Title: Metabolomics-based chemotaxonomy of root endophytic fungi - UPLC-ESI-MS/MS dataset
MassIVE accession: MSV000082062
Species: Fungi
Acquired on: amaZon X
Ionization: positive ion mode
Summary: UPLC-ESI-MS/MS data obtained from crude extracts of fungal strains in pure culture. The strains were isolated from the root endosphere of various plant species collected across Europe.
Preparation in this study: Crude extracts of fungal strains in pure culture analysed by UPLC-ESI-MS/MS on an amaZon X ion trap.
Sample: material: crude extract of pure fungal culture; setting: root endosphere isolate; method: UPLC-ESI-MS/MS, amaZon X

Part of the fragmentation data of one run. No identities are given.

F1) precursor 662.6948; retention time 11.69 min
218.006	11%,
236.102	8%,
336.110	93%,
337.066	15%,
354.039	10%,
449.182	39%,
450.142	6%,
549.197	100%,
550.163	16%,
551.333	4%

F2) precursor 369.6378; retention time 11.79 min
171.083	12%,
173.120	11%,
199.139	11%,
215.132	16%,
227.174	11%,
229.291	12%,
239.092	13%,
241.115	18%,
243.060	20%,
269.106	12%,
279.193	15%,
283.121	11%,
311.151	12%,
323.185	20%,
350.176	14%,
351.239	100%,
352.180	22%,
353.199	38%

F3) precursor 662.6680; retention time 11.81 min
218.056	9%,
336.141	100%,
337.137	18%,
449.209	36%,
481.112	11%,
489.361	21%,
495.145	14%,
517.425	8%,
543.292	21%,
549.209	77%,
550.173	19%,
551.246	25%,
607.221	17%,
627.342	18%,
643.181	11%,
643.952	9%,
644.276	8%,
645.293	26%

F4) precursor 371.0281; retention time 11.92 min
203.118	9%,
213.162	8%,
215.127	7%,
239.192	7%,
241.235	7%,
243.105	7%,
253.127	6%,
267.147	21%,
269.130	10%,
295.195	11%,
313.161	22%,
323.229	100%,
324.216	25%,
325.254	9%,
333.182	15%,
351.198	92%,
352.207	22%,
353.263	10%

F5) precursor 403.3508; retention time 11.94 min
167.928	26%,
305.047	23%,
317.088	23%,
320.091	29%,
330.150	58%,
338.397	25%,
349.151	31%,
366.822	30%,
367.157	95%,
368.225	51%,
372.678	23%,
380.304	19%,
384.221	92%,
385.197	100%,
385.324	19%,
399.023	24%,
401.189	34%,
401.744	18%

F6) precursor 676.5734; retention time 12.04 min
218.082	14%,
232.071	10%,
336.148	98%,
337.122	16%,
350.150	53%,
351.110	7%,
354.141	10%,
368.123	6%,
449.170	15%,
463.209	30%,
464.240	7%,
549.223	56%,
550.235	11%,
563.227	100%,
564.203	33%

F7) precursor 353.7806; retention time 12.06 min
121.136	18%,
161.154	31%,
189.054	21%,
199.144	16%,
201.108	17%,
203.148	25%,
215.117	39%,
217.108	26%,
227.164	18%,
241.182	23%,
242.115	17%,
243.099	28%,
253.172	18%,
255.212	25%,
271.157	77%,
279.114	20%,
297.119	34%,
335.239	100%

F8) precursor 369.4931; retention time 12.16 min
183.094	10%,
199.049	12%,
201.158	11%,
215.107	18%,
217.177	45%,
239.083	19%,
241.088	27%,
243.114	9%,
253.111	12%,
254.145	8%,
255.010	10%,
267.133	25%,
269.125	19%,
295.158	43%,
296.118	9%,
333.191	23%,
351.209	100%,
352.199	15%

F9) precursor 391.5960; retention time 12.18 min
160.990	9%,
186.959	11%,
212.981	45%,
262.052	8%,
265.022	19%,
267.147	12%,
331.990	12%,
335.210	6%,
354.053	10%,
370.962	46%,
375.303	100%

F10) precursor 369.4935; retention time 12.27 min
159.050	14%,
199.129	12%,
213.083	15%,
217.096	41%,
225.133	13%,
239.100	15%,
241.141	28%,
243.059	12%,
253.112	12%,
257.086	13%,
267.114	25%,
269.163	14%,
295.157	62%,
309.170	14%,
323.144	15%,
333.207	32%,
351.202	100%,
352.216	12%

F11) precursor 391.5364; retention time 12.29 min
148.920	38%,
177.077	28%,
195.057	30%,
207.199	41%,
249.120	33%,
263.095	27%,
267.159	31%,
279.060	38%,
291.105	24%,
307.128	41%,
347.046	22%,
349.140	28%,
356.244	58%,
363.295	30%,
372.217	51%,
373.292	100%,
375.258	66%,
379.299	23%

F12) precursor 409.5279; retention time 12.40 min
133.080	9%,
195.040	15%,
211.113	67%,
212.163	14%,
241.086	9%,
251.091	17%,
265.149	12%,
267.147	16%,
269.143	100%,
270.102	19%,
283.108	10%,
285.131	12%,
307.190	10%,
351.257	9%,
390.966	14%,
391.227	58%,
392.259	16%,
393.231	14%

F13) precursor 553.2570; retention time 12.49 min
220.945	12%,
285.046	10%,
312.370	11%,
313.229	64%,
327.194	22%,
332.991	11%,
387.095	13%,
388.106	15%,
419.155	100%,
420.057	59%,
425.206	24%,
453.330	16%,
495.271	10%,
505.224	29%,
530.492	10%,
534.143	14%,
535.284	19%,
537.261	30%

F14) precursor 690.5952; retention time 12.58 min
232.067	15%,
233.138	5%,
250.042	7%,
336.112	48%,
337.185	8%,
350.137	100%,
351.177	20%,
354.149	8%,
368.175	12%,
463.231	29%,
464.273	6%,
477.254	10%,
497.220	33%,
563.229	90%,
564.282	18%,
565.163	5%,
577.282	46%,
578.266	9%

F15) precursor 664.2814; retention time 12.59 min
223.972	5%,
278.005	4%,
312.257	5%,
328.011	6%,
330.027	5%,
332.079	22%,
333.113	12%,
334.108	100%,
335.122	20%,
336.061	7%,
551.155	7%,
552.271	4%,
590.198	5%,
607.312	8%,
646.220	4%,
646.466	4%

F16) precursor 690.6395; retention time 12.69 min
232.053	13%,
334.067	21%,
335.182	8%,
336.091	69%,
350.181	49%,
351.227	11%,
410.119	89%,
411.127	31%,
463.230	10%,
497.222	100%,
498.257	21%,
549.345	10%,
563.210	58%,
577.249	40%,
653.320	8%,
671.227	7%,
672.097	7%,
673.429	8%

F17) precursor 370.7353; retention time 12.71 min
159.081	12%,
177.137	8%,
179.046	7%,
189.139	7%,
203.078	10%,
227.016	8%,
229.139	7%,
231.051	8%,
241.081	7%,
243.153	7%,
245.097	7%,
259.077	10%,
269.217	10%,
325.201	98%,
326.247	20%,
335.161	12%,
353.236	100%,
354.209	22%

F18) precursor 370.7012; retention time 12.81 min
159.086	23%,
161.106	21%,
199.131	22%,
217.152	17%,
229.106	27%,
239.190	17%,
241.157	18%,
255.096	21%,
266.993	17%,
287.158	21%,
309.220	23%,
313.172	18%,
323.250	42%,
325.251	51%,
335.133	19%,
351.226	100%,
352.201	21%,
353.203	93%

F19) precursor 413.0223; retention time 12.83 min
215.149	12%,
285.187	14%,
286.166	10%,
287.139	18%,
301.020	11%,
302.146	15%,
323.202	13%,
327.184	12%,
353.283	12%,
365.206	16%,
375.298	9%,
381.285	12%,
383.313	29%,
386.336	15%,
393.274	100%,
394.211	32%,
395.246	29%,
396.421	58%

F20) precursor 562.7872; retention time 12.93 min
225.162	18%,
427.128	21%,
435.322	20%,
449.116	20%,
463.102	23%,
485.186	26%,
507.062	24%,
525.169	18%,
526.213	17%,
538.388	18%,
543.344	100%,
544.419	38%,
544.729	51%,
545.364	18%,
546.432	38%,
546.748	19%,
548.304	17%,
554.707	20%

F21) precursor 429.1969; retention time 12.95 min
142.932	13%,
285.178	13%,
299.197	15%,
303.143	6%,
313.178	5%,
324.214	6%,
327.204	25%,
329.151	8%,
347.235	7%,
381.222	11%,
384.273	6%,
391.229	8%,
393.270	22%,
409.252	100%,
410.319	30%,
411.230	50%,
412.249	12%,
427.305	13%

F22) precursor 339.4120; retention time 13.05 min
163.113	5%,
177.202	4%,
185.208	4%,
195.138	4%,
199.151	6%,
205.172	6%,
209.148	4%,
213.150	7%,
227.150	10%,
237.185	6%,
241.196	9%,
255.214	10%,
265.171	5%,
269.209	7%,
303.298	27%,
304.260	8%,
321.259	100%,
322.260	18%

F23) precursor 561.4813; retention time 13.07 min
206.903	27%,
337.085	21%,
353.228	27%,
367.198	24%,
433.288	25%,
482.336	24%,
497.200	60%,
498.196	23%,
499.161	28%,
505.177	29%,
518.699	27%,
524.209	22%,
528.160	24%,
542.305	27%,
543.256	60%,
544.030	24%,
544.274	100%,
545.302	38%

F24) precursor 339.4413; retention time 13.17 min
119.081	19%,
121.108	24%,
147.091	27%,
149.025	42%,
161.110	29%,
175.119	20%,
187.054	27%,
189.192	40%,
191.153	20%,
215.203	26%,
217.181	25%,
229.061	29%,
269.216	33%,
283.150	100%,
297.195	37%,
303.357	33%,
321.237	76%,
322.060	30%

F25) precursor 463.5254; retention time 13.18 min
176.995	5%,
206.990	5%,
257.179	5%,
289.082	7%,
301.168	4%,
319.860	5%,
355.125	100%,
356.131	30%,
357.158	30%,
381.202	13%,
401.186	4%,
409.115	68%,
444.231	5%,
447.328	4%,
461.366	5%

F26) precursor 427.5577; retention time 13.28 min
257.154	12%,
285.113	19%,
327.115	4%,
381.246	18%,
382.181	6%,
408.269	6%,
409.241	100%,
410.236	25%

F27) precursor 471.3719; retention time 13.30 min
217.959	32%,
235.116	37%,
295.992	49%,
315.209	42%,
317.180	33%,
320.173	45%,
368.225	66%,
381.335	41%,
391.304	50%,
395.147	41%,
411.117	37%,
412.344	35%,
437.172	45%,
443.178	43%,
449.993	64%,
452.148	80%,
453.255	100%,
460.678	35%

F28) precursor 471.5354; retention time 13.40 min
142.903	42%,
209.958	70%,
289.038	16%,
344.148	21%,
351.185	61%,
354.975	18%,
367.240	18%,
369.070	18%,
380.203	16%,
391.194	100%,
392.154	29%,
411.225	32%,
417.137	19%,
420.178	16%,
428.207	17%,
449.701	16%,
451.836	22%,
453.309	43%

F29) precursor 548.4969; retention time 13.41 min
282.203	41%,
292.192	100%,
293.245	34%,
294.260	25%,
300.171	37%,
301.226	14%,
318.210	18%,
351.053	15%,
356.294	15%,
369.303	33%,
419.293	94%,
420.255	18%,
429.522	21%,
449.166	23%,
450.049	15%,
518.165	21%,
530.416	39%,
531.321	44%

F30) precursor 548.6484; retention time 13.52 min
282.257	14%,
292.280	11%,
293.165	5%,
294.232	100%,
300.261	23%,
369.214	5%,
529.274	9%,
531.275	6%,
532.381	7%,
532.598	4%

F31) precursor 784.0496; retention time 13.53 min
317.151	14%,
318.173	7%,
319.205	9%,
489.296	35%,
490.280	7%,
501.282	25%,
503.400	8%,
525.208	5%,
527.249	88%,
528.274	30%,
529.293	37%,
611.372	100%,
612.392	41%,
613.391	44%,
639.440	5%,
643.412	5%,
764.352	8%,
781.403	8%

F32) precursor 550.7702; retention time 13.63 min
282.248	7%,
294.268	100%,
295.249	15%,
300.185	20%,
370.287	8%,
370.765	4%,
532.529	9%,
533.378	4%

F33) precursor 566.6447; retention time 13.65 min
341.307	85%,
342.263	18%,
359.267	6%,
385.698	4%,
386.276	7%,
386.766	5%,
387.249	100%,
387.722	48%,
388.192	41%,
388.705	22%,
415.153	7%,
507.191	8%,
509.225	4%

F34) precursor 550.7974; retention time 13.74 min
282.272	7%,
294.247	100%,
295.263	20%,
296.272	10%,
300.246	28%,
301.263	7%,
370.285	4%,
532.454	12%,
533.517	6%

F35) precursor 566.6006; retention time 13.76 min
310.259	9%,
313.103	10%,
327.135	11%,
341.277	44%,
342.272	9%,
357.241	15%,
387.197	60%,
387.693	19%,
388.200	23%,
388.728	8%,
486.189	9%,
511.023	8%,
519.273	12%,
532.362	8%,
547.184	19%,
547.435	10%,
548.307	11%,
551.293	100%

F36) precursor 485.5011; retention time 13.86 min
256.271	58%,
285.080	69%,
304.342	93%,
316.278	74%,
337.141	60%,
339.242	75%,
389.196	62%,
405.154	57%,
413.286	54%,
423.172	55%,
427.451	53%,
455.724	90%,
463.860	67%,
466.286	67%,
467.276	100%,
468.239	58%,
476.286	69%,
480.022	77%

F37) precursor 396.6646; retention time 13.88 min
227.112	10%,
237.141	9%,
241.106	10%,
251.085	23%,
253.204	11%,
269.125	34%,
271.173	12%,
293.183	34%,
294.147	9%,
307.197	35%,
308.176	8%,
311.195	85%,
312.160	22%,
313.112	9%,
325.192	14%,
337.234	13%,
377.250	100%,
378.270	23%

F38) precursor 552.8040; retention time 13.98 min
282.299	7%,
296.255	100%,
297.247	18%,
300.201	15%,
301.274	4%,
534.481	5%

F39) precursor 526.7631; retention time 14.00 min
270.256	100%,
271.252	16%,
282.208	6%,
300.242	22%,
447.183	7%,
508.520	9%

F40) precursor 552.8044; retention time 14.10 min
282.232	8%,
296.278	100%,
297.262	18%,
300.273	17%,
534.445	5%

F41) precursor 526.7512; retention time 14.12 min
270.252	100%,
271.278	14%,
282.208	5%,
300.229	15%,
327.181	6%,
447.210	9%

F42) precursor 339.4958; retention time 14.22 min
119.090	58%,
135.149	50%,
149.076	44%,
161.091	41%,
163.210	40%,
173.091	52%,
177.156	48%,
187.103	40%,
189.106	52%,
203.230	40%,
215.165	98%,
217.131	69%,
229.171	98%,
255.152	56%,
257.167	51%,
269.155	80%,
283.212	100%,
297.163	44%

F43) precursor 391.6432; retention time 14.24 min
113.056	5%,
149.003	100%,
149.984	11%,
166.972	22%,
279.061	30%

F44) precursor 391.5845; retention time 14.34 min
148.988	100%,
149.957	8%,
166.940	18%,
260.754	7%,
279.059	38%

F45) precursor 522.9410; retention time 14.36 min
268.230	5%,
270.301	90%,
271.278	12%,
298.299	100%,
299.296	19%,
341.138	5%,
482.660	4%,
506.334	5%

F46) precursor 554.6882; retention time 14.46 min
282.262	7%,
298.279	100%,
299.283	21%,
300.250	18%,
301.268	5%,
536.493	6%

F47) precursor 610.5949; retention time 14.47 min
268.920	18%,
269.922	4%,
284.962	9%,
355.010	100%,
355.988	27%,
356.982	11%

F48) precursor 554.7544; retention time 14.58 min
282.253	7%,
298.290	100%,
299.266	25%,
300.262	21%,
536.445	5%,
537.484	4%

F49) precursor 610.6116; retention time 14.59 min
268.896	16%,
269.895	4%,
284.872	9%,
354.991	100%,
355.970	27%,
356.983	17%

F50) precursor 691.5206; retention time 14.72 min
571.353	100%,
572.328	32%,
573.417	7%,
689.430	44%

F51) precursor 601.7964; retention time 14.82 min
265.223	36%,
279.147	27%,
289.084	41%,
305.011	43%,
337.129	51%,
400.929	36%,
419.171	52%,
447.148	37%,
483.379	100%,
499.491	29%,
517.331	31%,
529.247	40%,
536.366	28%,
553.272	29%,
557.276	95%,
558.310	46%,
583.332	46%,
585.366	33%

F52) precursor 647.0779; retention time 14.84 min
335.119	4%,
391.247	4%,
527.374	100%,
528.312	32%,
529.302	7%,
543.465	5%,
567.272	8%,
645.433	92%

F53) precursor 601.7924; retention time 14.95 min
291.230	21%,
339.137	31%,
415.301	75%,
420.297	17%,
480.228	21%,
483.294	100%,
491.351	18%,
491.747	16%,
495.301	25%,
523.272	39%,
527.333	33%,
533.301	34%,
534.316	20%,
555.366	19%,
557.413	27%,
582.214	40%,
583.281	33%,
585.206	36%

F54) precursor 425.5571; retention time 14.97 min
170.911	15%,
226.089	44%,
239.118	18%,
267.205	22%,
270.001	19%,
271.086	85%,
280.053	13%,
282.060	38%,
311.148	13%,
323.176	22%,
327.250	59%,
392.335	16%,
392.898	13%,
402.178	18%,
407.021	78%,
407.314	100%,
408.192	42%,
409.234	24%

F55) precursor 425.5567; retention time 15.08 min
217.075	18%,
239.187	26%,
244.204	28%,
270.198	14%,
271.197	22%,
283.148	19%,
301.082	15%,
322.271	16%,
327.056	15%,
327.929	15%,
365.100	26%,
367.194	22%,
389.282	17%,
401.711	16%,
406.191	37%,
407.233	100%,
407.447	18%,
408.242	47%

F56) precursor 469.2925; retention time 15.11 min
155.041	13%,
256.983	21%,
283.111	32%,
313.075	30%,
325.153	12%,
331.079	14%,
337.061	14%,
343.127	14%,
357.023	28%,
369.121	26%,
384.761	12%,
385.208	15%,
413.119	100%,
413.729	14%,
414.073	18%,
425.688	13%,
450.961	14%,
451.278	17%

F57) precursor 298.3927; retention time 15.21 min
101.025	18%,
121.053	21%,
125.153	28%,
142.017	29%,
185.983	54%,
191.834	19%,
192.121	19%,
199.990	21%,
209.897	20%,
223.116	20%,
238.053	19%,
240.241	35%,
242.123	100%,
253.089	25%,
254.086	20%,
256.186	42%,
279.282	18%,
280.334	51%

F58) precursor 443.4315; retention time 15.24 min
246.107	18%,
261.111	53%,
267.058	16%,
283.061	17%,
299.168	47%,
300.139	33%,
315.108	15%,
331.163	15%,
337.192	26%,
355.162	25%,
380.212	16%,
385.367	14%,
391.276	49%,
407.221	22%,
424.195	16%,
425.252	100%,
426.285	36%,
427.242	23%

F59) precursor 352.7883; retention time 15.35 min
131.116	18%,
138.990	17%,
141.987	29%,
156.112	100%,
170.205	44%,
182.960	34%,
214.956	21%,
215.118	22%,
222.147	20%,
228.867	29%,
269.101	45%,
277.081	30%,
284.949	19%,
286.115	18%,
289.025	23%,
312.085	17%,
323.138	27%,
334.346	46%

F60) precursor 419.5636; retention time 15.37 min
187.061	66%,
201.089	39%,
225.129	44%,
227.106	67%,
239.057	82%,
251.151	42%,
253.135	79%,
254.078	35%,
265.040	58%,
267.098	73%,
279.068	54%,
293.088	100%,
321.119	82%,
335.309	48%,
349.187	33%,
391.233	46%,
401.274	41%,
402.407	34%

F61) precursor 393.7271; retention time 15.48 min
134.140	7%,
199.071	13%,
211.126	8%,
213.068	4%,
225.146	5%,
251.134	8%,
265.204	5%,
267.133	27%,
268.141	100%,
269.121	48%,
270.174	5%,
283.218	5%,
309.182	8%,
323.203	4%,
335.202	15%,
336.229	5%

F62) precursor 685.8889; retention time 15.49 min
346.251	5%,
361.709	4%,
402.234	4%,
403.185	38%,
404.126	12%,
405.189	20%,
429.028	8%,
430.943	4%,
493.333	4%,
495.499	5%,
515.252	100%,
531.241	4%,
618.472	6%,
635.397	7%,
649.348	5%

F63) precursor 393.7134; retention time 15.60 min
199.041	4%,
211.122	9%,
241.163	5%,
251.143	7%,
267.155	20%,
268.131	100%,
269.122	38%,
270.166	5%,
309.178	7%,
323.184	5%,
335.198	16%,
375.285	5%,
377.229	4%

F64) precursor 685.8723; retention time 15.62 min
354.983	23%,
403.144	55%,
405.218	37%,
407.206	93%,
408.211	38%,
428.999	63%,
429.864	31%,
431.036	16%,
431.358	21%,
513.358	31%,
514.469	15%,
515.314	100%,
600.335	15%,
613.710	24%,
615.355	21%,
618.319	17%,
651.309	14%,
668.205	23%

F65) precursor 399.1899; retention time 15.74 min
145.048	17%,
147.063	39%,
177.098	20%,
189.154	17%,
201.106	16%,
217.086	26%,
296.234	58%,
297.148	19%,
300.117	69%,
327.336	19%,
339.276	21%,
362.121	17%,
369.178	17%,
379.247	38%,
380.005	22%,
380.398	29%,
381.320	100%,
382.300	22%

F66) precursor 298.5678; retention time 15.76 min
113.116	25%,
142.075	31%,
186.081	26%,
240.165	24%,
242.024	100%,
242.217	17%,
244.128	20%,
247.209	17%,
253.008	19%,
254.015	18%,
254.210	31%,
255.252	38%,
256.206	31%,
262.929	16%,
268.084	15%,
279.182	19%,
282.897	14%,
285.775	31%

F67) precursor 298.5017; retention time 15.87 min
115.928	15%,
141.989	37%,
168.066	17%,
177.054	17%,
184.210	13%,
185.932	21%,
187.241	20%,
198.021	53%,
238.991	26%,
239.193	26%,
241.984	100%,
245.084	12%,
253.076	53%,
253.312	32%,
256.153	26%,
257.241	17%,
279.147	22%,
283.899	22%

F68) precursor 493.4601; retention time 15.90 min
229.130	51%,
265.159	100%,
337.141	90%,
339.167	40%,
353.123	49%,
367.339	54%,
381.292	43%,
391.099	41%,
408.150	52%,
410.258	49%,
421.144	46%,
433.203	47%,
439.147	45%,
446.032	44%,
449.300	41%,
451.206	47%,
474.174	44%,
474.414	81%

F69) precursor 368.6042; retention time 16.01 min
125.168	6%,
143.054	16%,
144.047	100%,
145.010	10%,
184.022	5%,
212.170	6%,
230.115	5%,
239.866	5%,
243.085	7%,
255.046	9%,
256.248	7%,
267.998	7%,
312.103	11%,
313.235	10%,
325.331	7%,
342.049	7%,
349.238	9%,
351.252	9%

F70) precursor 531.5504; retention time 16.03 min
253.132	69%,
273.040	15%,
292.066	17%,
293.158	18%,
333.131	18%,
349.129	100%,
350.173	23%,
361.413	18%,
417.151	18%,
444.396	22%,
447.046	18%,
485.117	17%,
486.212	28%,
502.685	15%,
512.139	22%,
513.171	16%,
514.394	17%,
515.280	49%

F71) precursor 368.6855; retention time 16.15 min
130.084	41%,
144.104	100%,
175.157	20%,
177.053	21%,
180.086	42%,
229.116	19%,
257.144	41%,
267.083	26%,
268.077	20%,
269.114	43%,
318.116	29%,
339.015	30%,
340.131	29%,
347.772	19%,
349.140	41%,
350.011	39%,
351.076	21%,
357.366	24%

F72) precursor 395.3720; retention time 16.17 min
214.196	12%,
254.101	7%,
256.134	10%,
269.093	15%,
275.082	11%,
293.172	10%,
311.227	41%,
312.097	11%,
325.200	8%,
337.268	8%,
348.257	16%,
349.123	25%,
352.385	12%,
366.773	8%,
373.062	10%,
376.207	16%,
377.255	100%,
378.117	13%

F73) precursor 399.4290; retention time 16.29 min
147.086	75%,
212.140	30%,
217.067	64%,
256.224	30%,
284.352	42%,
296.264	90%,
297.209	29%,
300.146	100%,
311.217	34%,
327.266	37%,
354.006	28%,
356.897	32%,
371.066	34%,
376.710	29%,
380.292	43%,
381.204	31%,
382.211	48%,
383.206	37%

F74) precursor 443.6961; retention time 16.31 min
217.188	27%,
232.177	32%,
252.192	29%,
261.078	100%,
262.026	35%,
275.126	26%,
283.135	24%,
315.068	44%,
316.182	31%,
318.078	51%,
337.104	80%,
344.162	59%,
387.200	32%,
389.170	38%,
407.228	23%,
425.105	41%,
427.200	80%,
429.013	81%
